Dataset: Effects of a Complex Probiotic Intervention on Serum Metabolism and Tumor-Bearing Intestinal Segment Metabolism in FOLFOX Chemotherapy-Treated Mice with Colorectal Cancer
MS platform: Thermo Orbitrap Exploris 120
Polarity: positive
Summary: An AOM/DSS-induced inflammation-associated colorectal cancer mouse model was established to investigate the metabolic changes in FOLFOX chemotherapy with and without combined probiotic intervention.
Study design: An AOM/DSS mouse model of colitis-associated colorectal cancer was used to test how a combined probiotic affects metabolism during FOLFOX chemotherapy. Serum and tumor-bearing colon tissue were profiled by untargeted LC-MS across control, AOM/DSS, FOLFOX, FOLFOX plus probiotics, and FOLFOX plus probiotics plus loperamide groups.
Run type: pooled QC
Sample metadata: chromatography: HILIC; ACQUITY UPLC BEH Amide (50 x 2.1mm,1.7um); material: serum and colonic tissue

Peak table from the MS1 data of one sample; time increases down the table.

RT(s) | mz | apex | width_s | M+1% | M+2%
107 | 175.891 | 4.1e5 | 6 | - | -
107 | 75.172 | 3.7e5 | 5 | - | -
107 | 92.037 | 3.6e5 | 9 | - | -
107 | 130.085 | 3.3e5 | 12 | - | -
107 | 97.039 | 2.8e5 | 10 | - | -
107 | 727.516 | 1.3e6 | 7 | 35 | -
107 | 632.946 | 8.6e5 | 4 | 65 | -
107 | 986.228 | 4.4e5 | 3 | 135 | -
107 | 621.494 | 4.3e5 | 5 | - | -
107 | 526.430 | 3.9e5 | 9 | - | -
107 | 199.180 | 3.3e5 | 5 | - | -
107 | 76.841 | 2.5e5 | 5 | - | -
108 | 673.527 | 1.8e6 | 5 | 41 | -
108 | 536.372 | 1.7e6 | 5 | - | -
108 | 75.061 | 9.6e5 | 3 | - | -
108 | 590.381 | 8.8e5 | 5 | - | -
108 | 697.525 | 6.8e5 | 5 | - | -
108 | 526.330 | 6.3e5 | 5 | - | -
108 | 622.479 | 4.7e5 | 7 | - | -
108 | 131.093 | 3.8e5 | 3 | - | -
109 | 506.361 | 2.5e6 | 6 | - | -
109 | 247.108 | 1.8e6 | 3 | - | -
109 | 111.055 | 1.8e6 | 14 | - | -
109 | 494.361 | 1.6e6 | 6 | 26 | -
109 | 1003.709 | 1.2e6 | 3 | 54 | -
109 | 158.012 | 9.3e5 | 14 | - | -
109 | 584.311 | 7.6e5 | 5 | - | -
109 | 283.172 | 7.1e5 | 4 | - | -
109 | 545.398 | 6.9e5 | 3 | - | -
109 | 438.321 | 6.2e5 | 7 | - | -
109 | 630.445 | 5.7e5 | 4 | - | -
109 | 72.081 | 5.4e5 | 7 | - | -
109 | 118.634 | 5.1e5 | 4 | - | -
109 | 122.081 | 4.3e5 | 5 | - | -
109 | 118.745 | 3.4e5 | 3 | - | -
109 | 116.415 | 3.2e5 | 3 | - | -
109 | 594.450 | 2.1e6 | 5 | 33 | -
109 | 342.264 | 1.9e6 | 5 | - | -
109 | 108.055 | 1.5e6 | 14 | - | -
109 | 504.346 | 1.5e6 | 4 | - | -
109 | 525.426 | 8.7e5 | 3 | - | -
109 | 661.528 | 8.3e5 | 6 | - | -
109 | 1001.692 | 8.1e5 | 4 | - | -
109 | 564.328 | 7.0e5 | 3 | - | -
109 | 219.076 | 5.9e5 | 6 | - | -
109 | 113.071 | 5.5e5 | 12 | - | -
109 | 116.191 | 5.5e5 | 3 | - | -
109 | 684.203 | 4.8e5 | 69 | - | -
109 | 122.071 | 4.2e5 | 12 | - | -
109 | 130.590 | 3.0e5 | 3 | - | -
110 | 829.677 | 1.5e6 | 7 | 51 | -
110 | 831.692 | 1.5e6 | 5 | 49 | -
110 | 115.967 | 1.2e6 | 3 | - | -
110 | 604.432 | 9.0e5 | 5 | - | -
110 | 647.511 | 6.8e5 | 5 | - | -
110 | 827.662 | 5.9e5 | 11 | - | -
110 | 116.079 | 5.7e5 | 3 | - | -
110 | 84.044 | 3.7e5 | 3 | - | -
110 | 130.587 | 3.0e5 | 3 | - | -
111 | 999.681 | 1.6e6 | 3 | - | -
111 | 181.028 | 1.4e6 | 11 | - | -
111 | 1050.662 | 1.3e6 | 5 | 100 | -
111 | 86.096 | 1.1e6 | 3 | - | -
111 | 115.743 | 9.2e5 | 3 | - | -
111 | 83.060 | 8.4e5 | 15 | - | -
111 | 165.051 | 7.7e5 | 10 | - | -
111 | 532.338 | 6.9e5 | 3 | - | -
111 | 503.331 | 6.1e5 | 3 | - | -
111 | 185.077 | 5.8e5 | 12 | - | -
111 | 592.435 | 5.5e5 | 5 | - | -
111 | 200.996 | 3.5e5 | 8 | - | -
111 | 1029.687 | 3.0e6 | 3 | 41 | -
111 | 749.444 | 1.7e6 | 3 | - | -
111 | 596.372 | 1.7e6 | 4 | - | -
111 | 1027.664 | 1.1e6 | 3 | - | -
111 | 798.980 | 8.7e5 | 3 | - | -
111 | 127.031 | 5.4e5 | 3 | - | -
111 | 99.055 | 3.9e5 | 5 | - | -
112 | 112.853 | 3.4e6 | 3 | - | -
112 | 455.188 | 3.4e6 | 3 | - | -
112 | 466.329 | 3.3e6 | 5 | 27 | -
112 | 1037.655 | 2.5e6 | 4 | - | -
112 | 1013.655 | 2.4e6 | 3 | 75 | -
112 | 140.002 | 2.4e6 | 12 | - | -
112 | 1045.627 | 2.1e6 | 4 | 82 | -
112 | 112.964 | 1.7e6 | 3 | - | -
112 | 228.098 | 1.4e6 | 4 | - | -
112 | 521.291 | 1.4e6 | 3 | - | -
112 | 184.077 | 1.4e6 | 5 | - | -
112 | 598.388 | 1.3e6 | 5 | - | -
112 | 1006.693 | 1.3e6 | 4 | - | -
112 | 600.400 | 1.3e6 | 5 | 46 | -
112 | 566.417 | 1.1e6 | 4 | - | -
112 | 509.344 | 8.9e5 | 4 | - | -
112 | 578.393 | 8.3e5 | 4 | - | -
112 | 130.086 | 8.1e5 | 4 | - | -
112 | 1058.648 | 6.8e5 | 3 | - | -
112 | 961.658 | 5.2e5 | 4 | - | -
112 | 142.035 | 2.8e5 | 7 | - | -
113 | 110.186 | 2.3e6 | 3 | - | -
113 | 997.626 | 2.2e6 | 3 | 54 | -
113 | 1093.629 | 1.3e6 | 3 | - | -
113 | 1057.718 | 1.3e6 | 7 | - | -
113 | 110.298 | 1.2e6 | 3 | - | -
113 | 124.086 | 1.0e6 | 4 | - | -
113 | 594.486 | 7.4e5 | 3 | - | -
113 | 594.308 | 6.7e5 | 3 | - | -
113 | 618.308 | 6.4e5 | 4 | - | -
113 | 118.186 | 2.9e6 | 3 | - | -
113 | 115.520 | 2.0e6 | 5 | - | -
113 | 1069.627 | 2.0e6 | 3 | - | -
113 | 771.429 | 1.9e6 | 3 | - | -
113 | 1061.655 | 1.8e6 | 7 | 104 | -
113 | 118.298 | 1.6e6 | 3 | - | -
113 | 1105.719 | 1.5e6 | 3 | 49 | -
113 | 989.656 | 1.5e6 | 3 | - | -
113 | 1085.655 | 1.4e6 | 4 | 96 | -
113 | 120.853 | 1.3e6 | 5 | - | -
113 | 592.472 | 1.2e6 | 3 | - | -
113 | 382.259 | 1.1e6 | 3 | - | -
113 | 1119.730 | 8.5e5 | 3 | - | -
113 | 199.001 | 8.1e5 | 12 | - | -
113 | 120.964 | 7.6e5 | 4 | - | -
113 | 1110.657 | 6.2e5 | 4 | - | -
114 | 480.308 | 3.3e6 | 4 | 24 | -
114 | 1081.716 | 2.6e6 | 3 | - | -
114 | 1117.719 | 2.3e6 | 3 | - | -
114 | 1025.654 | 1.8e6 | 2 | - | -
114 | 751.463 | 1.8e6 | 3 | - | -
114 | 274.183 | 1.5e6 | 3 | - | -
114 | 123.520 | 1.2e6 | 3 | - | -
115 | 121.301 | 2.0e6 | 3 | - | -
115 | 721.582 | 1.9e6 | 5 | - | -
115 | 316.248 | 1.6e6 | 3 | - | -
115 | 717.553 | 1.5e6 | 4 | - | -
115 | 558.356 | 1.0e6 | 5 | - | -
115 | 626.395 | 1.0e6 | 3 | - | -
115 | 136.086 | 8.4e5 | 3 | - | -
115 | 142.086 | 8.0e5 | 4 | - | -
115 | 118.634 | 3.2e6 | 3 | - | -
115 | 116.415 | 2.6e6 | 3 | - | -
115 | 506.361 | 2.6e6 | 4 | - | -
115 | 1059.734 | 2.5e6 | 3 | - | -
115 | 929.595 | 2.4e6 | 3 | - | -
115 | 590.384 | 2.2e6 | 4 | - | -
115 | 118.746 | 1.8e6 | 3 | - | -
115 | 118.410 | 1.6e6 | 3 | - | -
115 | 116.527 | 1.5e6 | 3 | - | -
115 | 1001.656 | 1.1e6 | 3 | - | -
115 | 121.077 | 9.8e5 | 3 | - | -
116 | 116.191 | 3.0e6 | 3 | - | -
116 | 1053.686 | 2.4e6 | 3 | - | -
116 | 582.424 | 1.7e6 | 3 | - | -
116 | 131.094 | 1.5e6 | 4 | - | -
116 | 314.232 | 1.4e6 | 3 | - | -
116 | 468.309 | 1.3e6 | 3 | - | -
116 | 534.354 | 1.3e6 | 5 | - | -
116 | 1055.700 | 1.3e6 | 3 | - | -
117 | 116.079 | 2.6e6 | 3 | - | -
117 | 538.425 | 2.5e6 | 4 | - | -
117 | 454.291 | 2.1e6 | 3 | - | -
117 | 130.590 | 9.7e5 | 3 | - | -
117 | 130.587 | 9.7e5 | 3 | - | -
117 | 115.744 | 3.1e6 | 3 | - | -
117 | 115.855 | 1.7e6 | 3 | - | -
117 | 113.412 | 1.4e6 | 2 | - | -
118 | 113.076 | 3.1e6 | 3 | - | -
118 | 115.631 | 2.4e6 | 5 | - | -
118 | 104.107 | 1.9e6 | 5 | - | -
119 | 879.580 | 2.2e6 | 3 | - | -
119 | 127.031 | 2.0e6 | 3 | - | -
119 | 130.086 | 1.9e6 | 3 | - | -
119 | 1027.667 | 1.7e6 | 3 | - | -
119 | 104.106 | 1.6e6 | 7 | - | -
119 | 578.395 | 1.0e6 | 5 | - | -
119 | 444.367 | 9.1e5 | 5 | - | -
119 | 124.086 | 2.4e6 | 5 | - | -
119 | 601.516 | 2.0e6 | 3 | - | -
119 | 578.330 | 9.6e5 | 4 | - | -
119 | 124.337 | 7.6e5 | 3 | - | -
119 | 138.049 | 6.7e5 | 5 | - | -
120 | 1001.652 | 3.1e6 | 3 | 69 | -
120 | 110.409 | 3.0e6 | 3 | - | -
120 | 442.351 | 2.4e6 | 5 | 46 | -
120 | 594.308 | 2.1e6 | 3 | - | -
120 | 1029.629 | 2.1e6 | 3 | 45 | -
120 | 1015.160 | 1.3e6 | 3 | - | -
120 | 124.210 | 1.2e6 | 3 | - | -
120 | 506.324 | 1.2e6 | 3 | - | -
121 | 504.306 | 3.6e6 | 4 | 31 | -
121 | 554.391 | 2.4e6 | 3 | - | -
121 | 515.313 | 1.9e6 | 3 | 55 | -
121 | 836.538 | 1.7e6 | 2 | 60 | -
121 | 496.049 | 1.4e6 | 2 | - | -
121 | 269.088 | 3.5e6 | 6 | 14 | -
121 | 440.337 | 3.3e6 | 3 | - | -
121 | 516.305 | 2.6e6 | 3 | 33 | -
121 | 995.608 | 2.0e6 | 3 | 50 | -
121 | 532.281 | 1.6e6 | 3 | - | -
121 | 813.684 | 1.2e6 | 5 | 43 | -
